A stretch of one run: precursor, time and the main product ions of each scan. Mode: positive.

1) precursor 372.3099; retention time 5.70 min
Mass, int
372.311, 999
370.205, 38
354.349, 47
297.677, 42
293.179, 38
268.259, 89
255.227, 59
171.106, 43
166.097, 36
159.123, 34

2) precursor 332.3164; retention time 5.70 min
Mass, int
332.315, 999
314.306, 307
296.302, 245
285.303, 259
279.094, 238
247.157, 377
235.172, 307
232.090, 272
229.077, 342
172.166, 280

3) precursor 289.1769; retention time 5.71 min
Mass, int
289.174, 999
287.206, 250
287.160, 347
252.236, 319
227.126, 305
217.186, 340
188.913, 312
175.114, 270
141.162, 381
85.085, 409

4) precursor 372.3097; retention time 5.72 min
Mass, int
372.309, 999
370.279, 82
332.654, 41
313.233, 183
312.327, 44
220.939, 43
180.103, 43
149.129, 44
129.059, 51
127.129, 44

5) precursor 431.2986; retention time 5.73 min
Mass, int
431.297, 999
429.355, 81
398.211, 89
359.700, 101
345.140, 87
336.995, 109
305.096, 79
226.955, 93
203.145, 83
124.028, 95

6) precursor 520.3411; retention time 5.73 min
Mass, int
520.345, 999
518.653, 228
517.263, 309
405.228, 214
241.155, 214
203.105, 209
197.106, 380
186.087, 238
184.080, 214
94.893, 281

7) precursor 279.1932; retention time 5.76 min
Mass, int
279.192, 999
277.218, 168
277.175, 360
222.183, 161
217.195, 172
207.130, 239
203.139, 172
191.072, 196
187.158, 204
149.088, 212

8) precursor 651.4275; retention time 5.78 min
Mass, int
651.426, 999
649.383, 276
649.340, 292
595.282, 298
391.165, 287
385.161, 458
369.220, 304
291.179, 265
229.151, 298
164.102, 260

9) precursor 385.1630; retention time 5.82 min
Mass, int
385.162, 999
369.306, 91
315.183, 85
313.176, 100
305.172, 100
301.204, 87
301.180, 102
227.168, 91
204.836, 171
171.103, 87

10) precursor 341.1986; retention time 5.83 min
Mass, int
339.251, 999
326.315, 239
298.148, 201
282.272, 369
272.037, 250
253.289, 277
247.204, 228
127.052, 250
108.073, 244
107.067, 348

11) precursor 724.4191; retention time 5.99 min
Mass, int
724.423, 999
722.914, 221
721.926, 336
681.413, 235
650.556, 313
647.874, 267
611.381, 226
331.213, 226
269.127, 216
227.203, 387

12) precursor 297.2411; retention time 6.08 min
Mass, int
297.240, 999
295.225, 500
295.199, 306
280.242, 320
277.222, 293
257.149, 653
222.922, 346
124.046, 420
121.110, 426
93.064, 306

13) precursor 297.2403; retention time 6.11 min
Mass, int
297.241, 999
295.220, 343
295.118, 257
259.161, 270
257.242, 313
244.900, 257
227.237, 282
190.182, 251
155.092, 288
118.096, 257

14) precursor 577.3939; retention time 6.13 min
Mass, int
577.394, 999
399.187, 111
327.095, 90
293.206, 90
277.222, 90
275.129, 116
261.138, 164
257.945, 92
187.148, 92
166.098, 90

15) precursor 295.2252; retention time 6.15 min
Mass, int
295.224, 999
293.208, 519
277.209, 208
255.237, 149
255.216, 130
237.233, 155
219.217, 139
193.161, 139
105.067, 136
104.935, 120

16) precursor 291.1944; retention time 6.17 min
Mass, int
291.193, 999
289.157, 37
272.047, 38
271.932, 39
234.812, 43
233.091, 34
229.071, 35
221.007, 42
179.172, 60
95.085, 41

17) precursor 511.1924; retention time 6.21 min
Mass, int
509.340, 122
444.204, 208
443.203, 999
443.072, 92
432.230, 105
431.234, 94
282.275, 92
265.161, 100
218.184, 88
147.066, 94

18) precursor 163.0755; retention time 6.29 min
Mass, int
163.075, 999
161.133, 162
161.092, 138
131.136, 49
105.033, 146
91.091, 158

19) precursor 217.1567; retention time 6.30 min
Mass, int
217.156, 999
187.112, 177
135.028, 151
115.054, 223

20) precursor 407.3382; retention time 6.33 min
Mass, int
405.265, 789
402.772, 500
363.307, 649
341.163, 430
339.158, 999
239.149, 749
227.976, 500
225.115, 450
136.061, 539
75.087, 420

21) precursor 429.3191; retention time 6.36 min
Mass, int
429.320, 999
427.362, 73
427.238, 73
426.357, 132
410.772, 67
351.694, 68
309.281, 150
261.203, 79
148.809, 123
113.963, 68

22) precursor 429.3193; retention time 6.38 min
Mass, int
429.317, 999
427.361, 229
426.356, 180
425.315, 58
389.683, 60
372.150, 59
371.885, 69
351.690, 63
329.685, 67
309.273, 86

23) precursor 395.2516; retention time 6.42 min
Mass, int
395.248, 999
392.313, 97
370.213, 79
353.169, 119
295.169, 95
245.074, 77
231.075, 74
177.122, 72
144.076, 93
137.075, 82

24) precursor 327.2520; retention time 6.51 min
Mass, int
327.250, 999
325.319, 86
302.048, 92
298.320, 90
257.162, 115
236.210, 101
235.198, 101
217.990, 95
135.116, 103
113.096, 84

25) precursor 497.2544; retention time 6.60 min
Mass, int
497.253, 999
495.258, 93
474.972, 85
447.318, 69
446.779, 226
446.283, 173
445.770, 81
431.213, 108
283.129, 66
245.748, 75

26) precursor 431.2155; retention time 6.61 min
Mass, int
431.215, 999
429.313, 159
409.651, 71
380.252, 145
326.337, 51
325.334, 101
307.178, 62
294.951, 61
232.126, 75
228.977, 57

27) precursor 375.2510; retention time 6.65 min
Mass, int
375.250, 999
330.777, 87
315.250, 76
315.193, 94
308.260, 88
282.248, 70
265.151, 79
247.166, 87
175.035, 88
119.083, 118

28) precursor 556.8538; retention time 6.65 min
Mass, int
556.849, 999
554.366, 367
545.847, 237
473.351, 228
462.241, 246
420.155, 283
345.200, 228
293.063, 251
279.813, 283
133.099, 223

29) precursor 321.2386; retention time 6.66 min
Mass, int
321.239, 999
319.225, 366
303.213, 51
296.008, 55
279.227, 51
247.147, 47
246.166, 51
218.743, 55
207.136, 49
86.944, 51

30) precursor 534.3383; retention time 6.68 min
Mass, int
534.338, 852
532.381, 772
531.381, 999
429.306, 282
417.247, 319
355.215, 294
294.257, 288
233.177, 276
174.088, 306
162.914, 300

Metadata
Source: Homo sapiens
MS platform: maXis
Preparation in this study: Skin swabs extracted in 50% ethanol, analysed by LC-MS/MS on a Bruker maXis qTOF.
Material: facial skin swab
Time: day 5
Title: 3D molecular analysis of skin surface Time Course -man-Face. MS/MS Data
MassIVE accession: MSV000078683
